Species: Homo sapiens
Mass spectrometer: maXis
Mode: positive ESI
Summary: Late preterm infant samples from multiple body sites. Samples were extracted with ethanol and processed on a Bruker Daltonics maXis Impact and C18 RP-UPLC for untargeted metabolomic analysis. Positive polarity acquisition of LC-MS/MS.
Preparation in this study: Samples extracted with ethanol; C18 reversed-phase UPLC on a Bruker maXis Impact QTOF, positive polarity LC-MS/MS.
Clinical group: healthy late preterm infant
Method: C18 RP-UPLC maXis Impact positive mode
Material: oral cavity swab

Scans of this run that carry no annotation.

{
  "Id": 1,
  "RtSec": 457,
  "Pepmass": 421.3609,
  "peaks": [[311.131, 24], [239.152, 34], [237.055, 31], [199.003, 158], [181.996, 28], [180.992, 999], [177.116, 25], [162.981, 284], [152.997, 392], [134.986, 104], [133.088, 101], [89.062, 117], [85.104, 29]]
}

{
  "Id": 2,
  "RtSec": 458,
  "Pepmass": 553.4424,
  "peaks": [[553.451, 44], [551.340, 145], [371.233, 77], [327.210, 71], [221.139, 53], [183.213, 111], [178.117, 61], [177.114, 502], [149.059, 54], [134.092, 85], [133.087, 999], [127.150, 53], [117.094, 66], [99.119, 53], [90.063, 63], [89.062, 944], [85.104, 230], [71.088, 51]]
}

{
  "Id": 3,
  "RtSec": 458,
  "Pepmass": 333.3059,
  "peaks": [[331.212, 69], [285.076, 48], [215.025, 116], [197.016, 44], [151.099, 211], [150.066, 45], [149.062, 999], [133.086, 75], [106.043, 52], [105.035, 177], [89.063, 317], [85.102, 61]]
}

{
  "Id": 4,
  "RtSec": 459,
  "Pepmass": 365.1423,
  "peaks": [[365.142, 999], [362.743, 68], [362.235, 95], [251.081, 43], [207.058, 55], [163.036, 42], [105.035, 68]]
}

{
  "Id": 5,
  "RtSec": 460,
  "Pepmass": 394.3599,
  "peaks": [[377.338, 81], [195.126, 738], [177.113, 165], [151.100, 245], [133.087, 769], [107.075, 102], [89.062, 999], [85.104, 169]]
}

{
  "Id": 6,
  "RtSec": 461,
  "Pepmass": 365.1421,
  "peaks": [[365.142, 999], [363.246, 51], [362.742, 53], [362.241, 42], [243.100, 43], [207.055, 43], [197.013, 41], [105.036, 44]]
}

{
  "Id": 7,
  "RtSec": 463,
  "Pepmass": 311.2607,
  "peaks": [[311.261, 184], [303.189, 40], [215.027, 54], [163.150, 37], [149.063, 999], [105.036, 475]]
}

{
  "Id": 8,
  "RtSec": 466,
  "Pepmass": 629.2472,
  "peaks": [[629.248, 999], [626.361, 14], [508.213, 43], [507.207, 162], [411.137, 17], [410.135, 53], [409.132, 279], [337.110, 33], [325.202, 47], [287.096, 25], [262.118, 41], [261.114, 279], [243.103, 12], [189.017, 13], [177.115, 28], [163.078, 21], [133.088, 64], [89.062, 33]]
}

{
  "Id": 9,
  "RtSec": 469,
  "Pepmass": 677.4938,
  "peaks": [[677.494, 999], [366.144, 123], [365.142, 729], [338.114, 72], [337.109, 372]]
}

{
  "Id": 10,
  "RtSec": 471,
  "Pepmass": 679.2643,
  "peaks": [[677.493, 557], [367.147, 31], [366.145, 231], [365.142, 999], [338.113, 93], [337.109, 489]]
}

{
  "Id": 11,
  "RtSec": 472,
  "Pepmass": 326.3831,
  "peaks": [[326.384, 999], [187.227, 23], [186.224, 192], [184.209, 21]]
}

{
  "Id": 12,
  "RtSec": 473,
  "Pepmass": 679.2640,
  "peaks": [[677.494, 322], [367.148, 24], [366.146, 213], [365.142, 999], [338.112, 82], [337.110, 505]]
}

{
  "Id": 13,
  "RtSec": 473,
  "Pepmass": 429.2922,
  "peaks": [[427.347, 537], [427.311, 266], [226.083, 101], [225.078, 999], [207.067, 154], [198.086, 78], [197.084, 487], [180.075, 98], [179.072, 890], [169.089, 71], [165.055, 61], [152.079, 61], [151.077, 788], [135.084, 95], [133.068, 61], [125.098, 192], [125.063, 78], [71.051, 70]]
}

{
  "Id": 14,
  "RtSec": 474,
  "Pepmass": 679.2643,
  "peaks": [[677.491, 389], [367.150, 34], [366.145, 210], [365.141, 999], [338.112, 109], [337.110, 466]]
}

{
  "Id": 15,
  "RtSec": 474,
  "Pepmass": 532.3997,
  "peaks": [[532.399, 999], [530.374, 166], [529.377, 364], [493.335, 256], [325.207, 210], [175.135, 207], [157.125, 198], [149.065, 187], [117.093, 546], [115.077, 134], [108.087, 171], [87.046, 186]]
}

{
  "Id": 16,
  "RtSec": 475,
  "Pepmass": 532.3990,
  "peaks": [[532.399, 999], [530.383, 274], [529.381, 535], [337.106, 204], [175.135, 198], [157.127, 331], [117.094, 553], [108.092, 154], [99.085, 308], [87.044, 278]]
}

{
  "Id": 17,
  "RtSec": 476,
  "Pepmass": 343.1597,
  "peaks": [[341.274, 47], [285.071, 27], [215.028, 30], [164.080, 115], [163.077, 908], [106.039, 106], [105.035, 999]]
}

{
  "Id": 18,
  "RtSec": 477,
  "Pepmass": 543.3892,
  "peaks": [[543.393, 102], [541.421, 117], [541.380, 144], [505.341, 165], [447.302, 190], [429.288, 94], [389.259, 274], [371.251, 101], [338.113, 183], [337.108, 999], [331.215, 129], [313.203, 175], [233.178, 134], [175.136, 121], [133.088, 205], [117.093, 225], [89.062, 164], [87.047, 119]]
}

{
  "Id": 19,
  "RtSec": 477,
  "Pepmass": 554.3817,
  "peaks": [[554.382, 999], [552.400, 33], [551.877, 18], [551.394, 28], [551.336, 29], [447.306, 20], [389.254, 18]]
}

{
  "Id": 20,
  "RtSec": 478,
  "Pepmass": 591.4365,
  "peaks": [[589.439, 693], [429.381, 46], [413.377, 50], [412.372, 323], [411.369, 999], [393.358, 25]]
}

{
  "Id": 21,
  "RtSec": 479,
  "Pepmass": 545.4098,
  "peaks": [[545.412, 999], [543.391, 14], [505.344, 15], [503.324, 9], [389.256, 12], [383.307, 13], [359.211, 9], [338.108, 11], [337.107, 89], [337.068, 9], [233.083, 22], [115.078, 12]]
}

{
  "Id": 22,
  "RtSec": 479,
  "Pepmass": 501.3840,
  "peaks": [[501.384, 999], [499.370, 15], [411.368, 9], [209.122, 10]]
}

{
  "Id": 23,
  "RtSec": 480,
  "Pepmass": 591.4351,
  "peaks": [[589.438, 263], [429.379, 34], [413.375, 47], [412.373, 289], [411.369, 999]]
}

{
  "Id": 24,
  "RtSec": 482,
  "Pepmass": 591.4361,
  "peaks": [[591.443, 62], [589.438, 718], [429.379, 37], [413.375, 48], [412.372, 293], [411.369, 999], [393.354, 24], [81.071, 26]]
}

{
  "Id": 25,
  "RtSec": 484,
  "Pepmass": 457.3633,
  "peaks": [[457.357, 999], [455.359, 801], [440.368, 60], [439.365, 145], [438.349, 45], [437.347, 97], [422.354, 104], [421.352, 370], [403.342, 40], [283.215, 24], [215.143, 47], [193.162, 34], [187.150, 34], [175.149, 42], [161.132, 35], [135.117, 29], [133.104, 37], [121.103, 45]]
}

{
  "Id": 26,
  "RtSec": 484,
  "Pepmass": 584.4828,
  "peaks": [[584.484, 201], [582.345, 127], [581.378, 215], [567.459, 350], [395.210, 235], [371.236, 136], [337.110, 114], [329.313, 110], [327.204, 166], [285.282, 125], [285.069, 135], [241.256, 135], [197.230, 279], [177.115, 612], [134.092, 182], [133.088, 999], [89.062, 817], [85.104, 129]]
}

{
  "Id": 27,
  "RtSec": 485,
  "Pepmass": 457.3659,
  "peaks": [[455.358, 999], [439.363, 171], [438.352, 53], [437.347, 147], [422.354, 128], [421.353, 528], [403.338, 49], [233.154, 51], [215.144, 132], [203.148, 55], [193.163, 49], [187.149, 43], [175.149, 71], [159.119, 49], [149.133, 73], [135.118, 55], [133.104, 44], [109.105, 51]]
}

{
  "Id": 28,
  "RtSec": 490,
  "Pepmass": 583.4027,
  "peaks": [[583.403, 999], [581.402, 17], [581.312, 10], [580.896, 19], [580.396, 18], [563.385, 14], [558.018, 12], [505.350, 13], [447.306, 14], [389.256, 14], [337.106, 9], [323.079, 10], [313.209, 9], [267.156, 15], [261.051, 9], [175.136, 10], [133.086, 10]]
}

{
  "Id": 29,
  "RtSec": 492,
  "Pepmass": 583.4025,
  "peaks": [[583.403, 999], [581.391, 31], [580.391, 23], [558.032, 15], [447.303, 14], [389.249, 14], [371.248, 18], [267.164, 29], [265.005, 14], [264.003, 36], [262.998, 38], [255.161, 16], [235.004, 26], [216.993, 16], [180.990, 55], [175.134, 36], [152.996, 17], [117.092, 21]]
}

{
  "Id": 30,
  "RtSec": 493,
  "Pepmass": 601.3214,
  "peaks": [[601.321, 999], [546.261, 39], [545.257, 147], [528.251, 38], [527.246, 141], [501.265, 44], [500.255, 24], [499.250, 96], [472.189, 23], [471.183, 89], [443.185, 39], [316.104, 45], [315.101, 351], [260.040, 15], [259.037, 135], [215.046, 16], [179.069, 116], [177.031, 25]]
}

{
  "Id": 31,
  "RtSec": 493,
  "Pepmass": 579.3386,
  "peaks": [[449.198, 69], [393.137, 59], [375.126, 47], [319.062, 139], [291.066, 42], [281.008, 36], [275.071, 35], [264.001, 89], [262.998, 999], [244.987, 198], [237.056, 94], [235.003, 339], [219.008, 78], [216.992, 79], [199.002, 84], [180.991, 458], [162.981, 70], [152.997, 55]]
}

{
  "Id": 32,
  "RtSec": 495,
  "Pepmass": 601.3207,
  "peaks": [[601.321, 999], [546.262, 42], [545.257, 160], [528.250, 42], [527.246, 151], [501.265, 46], [500.254, 29], [499.251, 99], [472.186, 21], [471.182, 91], [445.203, 17], [443.186, 37], [371.130, 15], [316.104, 49], [315.101, 367], [259.037, 148], [179.070, 124], [177.030, 30]]
}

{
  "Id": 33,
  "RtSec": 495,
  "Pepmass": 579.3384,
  "peaks": [[449.200, 65], [393.137, 61], [375.126, 52], [319.062, 140], [293.118, 36], [291.066, 46], [281.009, 44], [264.002, 103], [262.998, 999], [244.987, 197], [237.054, 104], [235.003, 336], [219.008, 83], [216.992, 81], [199.002, 93], [180.992, 477], [162.981, 82], [152.996, 73]]
}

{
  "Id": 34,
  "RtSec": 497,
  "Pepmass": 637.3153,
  "peaks": [[637.316, 444], [583.257, 58], [582.255, 308], [581.252, 999], [526.191, 70], [525.188, 291], [469.124, 41], [394.096, 43], [393.092, 296], [338.034, 23], [337.028, 195], [325.202, 26], [295.111, 21], [239.049, 32], [147.118, 55]]
}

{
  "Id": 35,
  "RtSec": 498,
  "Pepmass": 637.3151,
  "peaks": [[637.315, 401], [583.259, 57], [582.255, 319], [581.252, 999], [526.191, 85], [525.188, 315], [469.123, 50], [394.095, 57], [393.091, 370], [338.030, 27], [337.028, 256], [239.049, 39], [147.118, 70]]
}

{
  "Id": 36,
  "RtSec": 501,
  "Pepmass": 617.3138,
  "peaks": [[617.316, 999], [561.249, 118], [558.024, 279], [543.239, 66], [540.011, 768], [477.994, 259], [476.001, 156], [455.994, 137], [415.977, 102], [413.981, 157], [393.975, 157], [389.174, 109], [331.957, 76], [315.100, 292], [275.031, 91], [269.138, 171], [259.037, 149], [179.069, 112]]
}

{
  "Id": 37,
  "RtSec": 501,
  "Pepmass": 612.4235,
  "peaks": [[612.424, 999], [610.429, 14], [609.338, 29], [561.254, 26], [465.204, 14], [409.135, 16], [389.177, 16], [333.112, 13], [315.102, 36], [283.263, 13], [275.033, 13], [269.139, 57], [186.128, 12], [180.990, 37], [179.069, 18], [175.133, 16], [155.073, 17], [117.091, 12]]
}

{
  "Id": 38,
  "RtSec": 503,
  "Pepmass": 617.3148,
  "peaks": [[617.314, 999], [613.925, 93], [561.251, 125], [558.026, 281], [540.012, 831], [477.995, 270], [476.000, 165], [455.993, 153], [415.977, 138], [413.982, 141], [393.977, 154], [389.175, 159], [331.096, 78], [315.100, 318], [275.033, 102], [269.139, 225], [259.038, 125], [179.070, 129]]
}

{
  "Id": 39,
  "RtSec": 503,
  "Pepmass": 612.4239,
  "peaks": [[612.423, 999], [610.347, 27], [609.419, 16], [609.348, 28], [563.380, 12], [561.254, 20], [487.185, 12], [447.299, 16], [389.257, 18], [389.170, 19], [315.100, 32], [283.268, 13], [275.031, 14], [269.138, 27], [259.037, 22], [180.989, 20], [175.135, 15], [117.092, 22]]
}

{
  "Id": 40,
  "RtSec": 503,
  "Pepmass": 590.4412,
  "peaks": [[588.423, 388], [587.419, 999], [397.225, 118], [379.217, 118], [337.106, 108], [265.121, 61], [233.177, 108], [227.090, 68], [209.059, 132], [180.991, 124], [175.135, 204], [157.122, 122], [143.037, 64], [117.092, 291], [115.077, 175], [108.086, 89], [99.083, 124], [87.047, 159]]
}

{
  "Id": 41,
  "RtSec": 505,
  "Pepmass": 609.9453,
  "peaks": [[607.428, 745], [607.348, 436], [606.916, 405], [606.404, 556], [551.315, 359], [505.340, 324], [487.336, 343], [447.304, 745], [417.244, 474], [389.255, 660], [337.104, 374], [331.215, 355], [180.988, 737], [175.134, 799], [157.124, 347], [157.105, 351], [117.093, 999], [115.077, 409]]
}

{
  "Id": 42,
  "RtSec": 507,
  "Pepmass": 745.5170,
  "peaks": [[745.518, 999], [743.502, 14], [743.425, 6], [311.290, 7], [310.284, 19], [309.282, 12], [217.109, 6]]
}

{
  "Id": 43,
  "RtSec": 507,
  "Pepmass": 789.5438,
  "peaks": [[789.545, 999], [787.461, 18], [786.532, 16], [553.324, 12], [552.332, 21], [551.330, 42], [477.336, 16], [475.324, 20], [446.240, 12], [445.234, 51], [365.140, 26], [338.112, 14], [337.110, 51], [310.287, 58], [309.280, 39], [184.075, 47], [133.086, 12]]
}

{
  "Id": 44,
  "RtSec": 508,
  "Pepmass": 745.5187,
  "peaks": [[745.518, 999], [743.488, 14], [742.528, 11], [337.104, 17], [311.286, 11], [310.283, 16], [309.280, 21], [133.087, 9]]
}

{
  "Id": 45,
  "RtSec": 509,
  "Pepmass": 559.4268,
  "peaks": [[559.425, 999], [557.407, 28], [337.107, 22], [313.281, 21], [309.282, 23], [101.060, 25]]
}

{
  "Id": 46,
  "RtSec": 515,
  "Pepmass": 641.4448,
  "peaks": [[641.444, 999], [639.915, 15], [639.392, 12], [638.435, 12], [621.420, 16], [563.385, 18], [505.335, 24], [447.299, 18], [389.257, 14], [338.109, 14], [337.110, 75], [326.204, 12], [325.201, 113], [297.282, 13], [233.179, 13], [186.126, 17], [175.136, 21], [117.090, 20]]
}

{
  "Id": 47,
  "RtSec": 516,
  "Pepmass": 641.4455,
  "peaks": [[641.445, 999], [639.450, 7], [621.428, 14], [563.381, 10], [505.335, 15], [447.296, 20], [389.257, 17], [338.116, 10], [337.107, 47], [331.214, 10], [326.206, 8], [325.201, 65], [313.202, 13], [283.271, 7], [227.131, 9], [175.136, 18], [157.108, 7], [117.093, 24]]
}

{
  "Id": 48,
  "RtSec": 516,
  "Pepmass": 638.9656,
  "peaks": [[637.425, 137], [621.417, 134], [563.387, 234], [505.339, 360], [447.291, 227], [389.257, 454], [338.111, 174], [337.106, 999], [331.214, 205], [326.201, 197], [325.199, 835], [313.200, 279], [233.179, 263], [199.136, 165], [186.124, 226], [175.134, 271], [157.123, 141], [117.092, 542]]
}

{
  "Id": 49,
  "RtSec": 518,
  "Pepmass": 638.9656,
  "peaks": [[637.427, 176], [621.426, 138], [563.379, 195], [505.337, 158], [447.296, 156], [389.258, 273], [338.109, 180], [337.108, 999], [331.212, 107], [326.209, 158], [325.204, 850], [303.140, 128], [233.174, 168], [186.123, 97], [175.132, 143], [157.126, 135], [117.093, 351], [115.075, 151]]
}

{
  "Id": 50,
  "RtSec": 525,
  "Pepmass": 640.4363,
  "peaks": [[640.439, 999], [638.508, 28], [637.932, 24], [637.500, 24], [637.431, 31], [637.360, 32], [590.891, 29], [338.111, 47], [337.107, 169], [326.204, 48], [325.200, 195], [115.079, 52]]
}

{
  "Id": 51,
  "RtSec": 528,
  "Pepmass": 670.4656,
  "peaks": [[670.465, 999], [667.518, 8], [667.468, 10], [621.417, 8], [603.410, 7], [563.384, 16], [505.339, 13], [447.297, 15], [389.256, 13], [365.140, 26], [337.111, 7], [331.210, 10], [325.200, 12], [313.201, 11], [233.178, 15], [175.136, 16], [157.107, 7], [117.092, 26]]
}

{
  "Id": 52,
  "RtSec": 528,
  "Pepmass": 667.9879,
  "peaks": [[665.492, 283], [665.438, 230], [563.384, 388], [505.337, 422], [448.291, 308], [447.291, 543], [389.258, 496], [371.242, 246], [365.137, 617], [337.116, 342], [331.209, 269], [325.202, 433], [313.198, 387], [233.176, 374], [186.128, 204], [175.134, 609], [157.125, 227], [117.092, 999]]
}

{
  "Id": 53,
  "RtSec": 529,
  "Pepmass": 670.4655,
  "peaks": [[670.465, 999], [667.515, 16], [667.465, 12], [621.424, 11], [564.382, 8], [563.384, 21], [505.341, 16], [447.301, 17], [407.213, 13], [389.255, 24], [365.137, 13], [331.213, 11], [325.199, 10], [313.200, 10], [233.177, 12], [175.135, 15], [157.105, 13], [117.092, 31]]
}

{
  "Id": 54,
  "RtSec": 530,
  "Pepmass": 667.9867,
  "peaks": [[665.496, 312], [621.429, 420], [563.379, 623], [505.340, 531], [447.300, 523], [389.256, 730], [371.238, 243], [365.140, 735], [331.215, 326], [325.199, 324], [313.204, 384], [233.175, 382], [186.126, 423], [175.135, 999], [157.126, 207], [157.106, 550], [117.092, 730], [115.075, 274]]
}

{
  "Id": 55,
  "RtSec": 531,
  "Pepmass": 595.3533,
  "peaks": [[595.351, 999], [593.434, 34], [593.337, 630], [592.392, 43], [540.285, 34], [539.289, 101], [538.274, 40], [537.271, 103], [493.279, 37], [483.209, 36], [481.210, 33], [465.215, 34], [463.201, 50], [365.140, 27], [337.106, 37]]
}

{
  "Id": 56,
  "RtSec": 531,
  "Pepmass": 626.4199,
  "peaks": [[626.419, 187], [624.041, 224], [623.039, 999], [622.035, 44], [559.026, 42], [541.014, 100], [478.993, 29], [477.994, 22]]
}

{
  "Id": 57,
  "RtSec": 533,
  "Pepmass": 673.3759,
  "peaks": [[673.376, 147], [671.468, 342], [670.965, 745], [670.463, 999], [669.958, 242], [669.461, 25], [408.209, 20], [407.211, 84], [365.137, 50], [337.106, 30]]
}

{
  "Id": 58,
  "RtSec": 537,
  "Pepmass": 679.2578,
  "peaks": [[367.149, 23], [366.143, 224], [365.139, 999], [338.112, 93], [337.107, 508], [117.092, 33]]
}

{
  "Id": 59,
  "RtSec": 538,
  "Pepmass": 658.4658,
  "peaks": [[656.948, 91], [656.447, 346], [655.942, 751], [655.440, 999], [655.340, 43], [633.442, 33], [563.381, 32], [505.344, 31], [445.284, 37], [387.240, 105], [337.106, 55], [329.196, 42], [312.297, 33], [311.185, 41], [233.174, 31], [185.117, 32], [175.135, 36], [115.075, 143]]
}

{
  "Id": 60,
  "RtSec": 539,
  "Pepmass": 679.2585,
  "peaks": [[367.145, 32], [366.143, 188], [365.139, 999], [338.111, 95], [337.107, 489], [117.092, 42], [108.086, 35]]
}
